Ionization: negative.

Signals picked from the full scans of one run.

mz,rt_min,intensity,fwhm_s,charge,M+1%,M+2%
742.074,4.23,1.9e2,9,-,-,-
593.153,4.25,4.7e4,5,1,32,-
1187.319,4.25,3.3e4,4,1,59,7
593.909,4.25,3.1e3,4,-,-,-
1781.488,4.25,2.5e3,4,1,130,62
593.746,4.25,2.5e3,4,-,-,-
1484.395,4.25,1.9e3,3,2,148,-
1187.816,4.25,1.4e3,3,-,-,-
593.540,4.25,8.0e2,5,-,-,-
739.051,4.25,5.8e2,7,1,33,-
736.049,4.25,4.5e2,6,-,-,-
1810.943,4.25,3.4e2,4,-,-,-
997.262,4.25,2.8e2,4,-,-,-
594.725,4.25,2.7e2,6,-,-,-
1837.413,4.25,2.4e2,5,-,-,-
1215.275,4.25,1.8e2,4,1,62,-
1840.414,4.25,1.6e2,4,1,57,-
404.092,4.25,1.5e2,3,-,-,-
1510.847,4.25,1.3e2,4,1,149,-
596.585,4.25,1.1e2,5,-,-,-
594.558,4.25,1.1e2,4,-,-,-
1335.216,4.25,8.9e1,4,-,-,-
1216.777,4.25,8.8e1,5,-,-,-
447.096,4.25,7.4e1,4,-,-,-
1836.430,4.25,5.9e1,5,-,-,-
737.050,4.27,4.9e2,5,1,68,-
1243.248,4.27,3.5e2,5,1,69,65
733.052,4.27,3.0e2,7,-,-,-
735.055,4.27,2.6e2,6,-,-,-
1315.211,4.27,1.9e2,6,-,-,-
1241.237,4.27,1.4e2,6,-,-,-
619.613,4.27,5.7e1,5,2,70,-
843.011,4.27,5.4e1,8,-,-,-
695.084,4.29,9.1e2,5,1,30,47
563.145,4.29,4.8e2,3,-,-,-
693.085,4.29,3.1e2,9,1,32,-
692.077,4.29,2.8e2,6,-,-,-
721.041,4.29,2.0e2,7,1,42,-
734.072,4.29,2.0e2,6,-,-,-
591.141,4.29,1.6e2,5,-,-,-
